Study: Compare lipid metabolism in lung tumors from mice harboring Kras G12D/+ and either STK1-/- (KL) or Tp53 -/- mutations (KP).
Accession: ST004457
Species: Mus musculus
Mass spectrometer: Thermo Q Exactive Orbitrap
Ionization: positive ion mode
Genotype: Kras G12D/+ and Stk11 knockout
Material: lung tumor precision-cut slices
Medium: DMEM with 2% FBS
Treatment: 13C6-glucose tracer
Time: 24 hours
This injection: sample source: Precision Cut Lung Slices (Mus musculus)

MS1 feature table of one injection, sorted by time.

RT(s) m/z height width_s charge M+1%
816 624.596 9.2e5 5 - -
816 583.508 8.9e5 5 - -
816 893.681 8.9e5 9 - -
816 1027.778 8.2e5 3 - -
817 617.512 7.9e6 6 1 45
817 595.530 7.4e6 6 1 39
817 620.522 5.0e6 6 1 37
817 793.699 4.7e6 8 1 54
817 826.669 2.8e6 11 1 49
817 712.588 2.2e6 9 1 49
817 592.570 2.0e6 5 1 51
817 1292.220 1.9e6 5 1 71
817 705.661 1.8e6 4 1 46
817 610.592 1.8e6 7 1 49
817 598.604 1.6e6 5 1 34
817 667.527 9.8e5 6 - -
817 910.780 9.5e5 36 - -
817 633.485 9.4e5 7 - -
817 805.739 9.2e5 4 1 43
817 801.724 9.2e5 4 - -
817 619.579 9.1e5 5 - -
817 633.559 9.0e5 4 - -
817 636.495 9.0e5 4 - -
817 665.582 9.1e6 5 1 35
817 596.598 5.3e6 5 1 38
817 890.663 4.3e6 7 1 65
817 599.543 2.1e6 6 - -
817 627.606 1.9e6 6 - -
817 684.569 1.9e6 6 1 59
817 845.674 1.9e6 11 1 62
817 590.564 1.7e6 4 1 38
817 648.555 1.6e6 5 1 53
817 1077.793 1.4e6 6 - -
817 621.587 1.1e6 6 - -
817 914.724 9.3e5 11 - -
817 986.757 8.7e5 5 - -
817 652.633 8.6e5 5 - -
818 631.549 3.0e6 12 1 31
818 588.556 2.1e6 3 - -
818 1501.348 1.4e6 8 - -
818 626.603 8.1e5 5 - -
818 1002.775 1.9e6 7 1 75
819 1076.789 2.2e6 8 - -
819 1685.545 1.1e6 16 - -
819 864.709 9.5e5 13 - -
820 874.633 2.6e6 7 1 56
820 824.616 4.7e6 7 1 61
820 867.718 1.5e6 11 1 73
820 652.538 1.4e6 7 - -
820 694.538 1.2e6 5 - -
820 934.813 9.8e5 21 - -
821 827.741 2.8e6 7 1 59
821 823.727 2.7e6 8 1 47
821 1684.542 1.7e6 18 - -
821 833.760 1.6e6 10 - -
821 917.732 1.6e6 9 1 75
821 1630.391 1.2e6 4 1 55
821 985.897 1.1e6 31 - -
821 881.779 6.5e6 23 - -
821 669.545 5.5e6 6 1 49
821 691.527 4.0e6 5 1 54
821 831.754 2.6e6 7 - -
821 640.624 1.7e6 6 - -
821 672.555 1.6e6 6 1 42
821 700.551 1.4e6 5 - -
821 565.519 1.1e6 7 - -
822 623.501 6.7e6 9 1 46
822 823.667 2.9e6 8 1 60
822 651.535 2.7e6 6 - -
822 830.752 1.3e6 7 - -
822 916.679 5.8e6 8 1 63
822 705.568 3.3e6 6 1 47
822 878.758 1.2e6 15 1 79
822 1052.789 1.2e6 7 - -
822 702.558 1.0e6 6 - -
822 885.730 8.2e5 18 - -
823 622.613 4.8e6 6 1 48
823 703.561 2.9e6 6 - -
823 755.727 1.1e6 10 - -
823 832.757 1.0e6 7 - -
823 704.565 2.2e6 6 - -
823 753.720 1.5e6 9 - -
823 757.733 1.3e6 10 - -
823 740.524 1.2e6 6 - -
823 943.749 1.1e6 12 - -
823 590.587 1.0e6 6 - -
823 756.552 9.2e5 32 1 51
824 996.801 5.9e6 38 - -
824 668.561 5.0e6 7 1 55
824 749.707 1.7e6 8 1 73
824 1477.315 1.5e6 5 1 102
824 962.758 1.0e6 4 - -
824 1276.045 1.0e6 5 1 98
824 666.639 9.1e6 6 1 47
824 759.740 9.0e5 10 - -
824 661.618 8.8e5 5 - -
825 850.633 7.7e6 7 1 58
825 866.663 6.9e6 6 1 64
825 856.745 5.7e6 27 1 32
825 871.715 3.6e6 23 - -
825 905.758 2.3e6 26 - -
825 1482.269 1.5e6 6 1 110
825 660.558 1.4e6 4 - -
825 1683.539 1.4e6 23 - -
825 849.682 1.1e6 6 - -
825 748.703 1.1e6 10 - -
825 884.803 1.0e6 5 - -
825 608.598 9.8e5 7 - -
825 1053.793 9.5e5 6 - -
825 997.805 4.7e6 39 1 33
825 751.714 2.0e6 10 1 47
825 738.603 9.5e5 8 1 57
825 763.753 8.3e5 9 - -
826 854.799 2.8e6 22 - -
826 754.723 9.8e5 12 - -
826 1705.524 8.1e5 12 - -
826 740.676 4.3e6 10 1 55
826 826.633 3.7e6 7 - -
826 808.622 3.2e6 7 1 51
826 1028.790 2.6e6 6 1 53
826 747.699 1.8e6 8 - -
826 876.684 1.3e6 8 1 62
826 892.807 1.2e6 9 - -
826 1504.254 8.1e5 6 - -
827 581.542 7.9e5 4 - -
827 621.546 1.0e6 4 - -
827 807.574 1.0e6 39 - -
827 683.501 8.4e5 6 - -
828 906.759 1.5e6 11 - -
828 667.527 7.2e6 6 1 52
828 672.629 3.6e6 7 1 54
828 648.555 2.6e6 6 1 36
828 772.273 2.4e6 5 1 65
828 895.686 2.0e6 7 1 54
828 827.637 1.9e6 8 - -
828 1706.527 1.2e6 14 - -
828 932.864 1.0e6 21 - -
828 789.621 9.6e5 8 - -
828 915.795 8.5e5 15 - -
828 1710.478 8.4e5 8 - -
829 712.588 1.5e6 5 1 52
829 670.537 1.3e6 6 - -
829 953.747 1.3e6 16 - -
829 880.797 1.3e6 21 1 63
829 750.543 9.2e5 3 - -
829 769.558 8.7e5 7 - -
829 680.564 7.9e5 5 - -
829 631.622 2.5e6 7 1 30
829 763.594 9.3e5 9 - -
830 951.741 4.8e6 17 - -
830 876.782 2.5e6 15 - -
830 654.618 2.5e6 7 1 44
830 681.568 1.2e6 6 1 41
830 935.873 9.2e5 24 1 84
830 968.719 8.7e5 19 - -
830 694.610 8.4e5 5 - -
831 585.524 9.1e6 6 1 41
831 679.561 1.5e6 7 - -
831 984.895 1.5e6 37 - -
831 731.584 1.4e6 7 1 49
831 676.551 9.8e5 6 - -
831 880.736 8.5e5 8 - -
831 630.618 5.0e6 10 - -
831 653.551 2.5e6 6 - -
831 871.690 2.2e6 8 - -
831 621.547 1.6e6 5 - -
831 729.576 1.1e6 8 1 69
831 678.557 8.4e5 7 - -
832 565.519 1.6e6 6 1 38
832 675.532 1.2e6 5 1 45
832 568.529 1.0e6 6 1 49
832 657.567 5.2e6 7 1 36
832 858.791 4.9e6 19 - -
832 949.795 4.0e6 38 - -
832 879.732 3.7e6 12 - -
832 612.543 2.9e6 5 - -
832 836.760 2.6e6 15 - -
832 654.555 1.7e6 7 - -
832 987.906 1.1e6 16 1 54
832 837.548 1.0e6 66 - -
832 955.772 8.9e5 16 - -
832 933.867 8.5e5 8 - -
833 643.527 4.1e6 6 1 54
833 952.744 3.1e6 15 - -
833 646.537 1.6e6 6 - -
833 624.555 8.5e5 11 - -
833 841.716 4.5e6 7 1 59
833 893.700 3.9e6 14 1 70
833 902.781 1.8e6 13 - -
833 622.548 8.5e5 10 - -
834 655.561 4.2e6 7 1 65
834 758.605 1.5e6 7 1 49
834 563.531 1.3e6 5 - -
834 652.551 1.2e6 7 - -
834 523.508 1.2e6 5 1 38
834 541.519 8.3e5 6 - -
834 662.676 1.5e6 5 - -
834 810.636 9.5e5 7 - -
835 664.682 1.3e6 5 1 37
835 967.715 1.3e6 18 - -
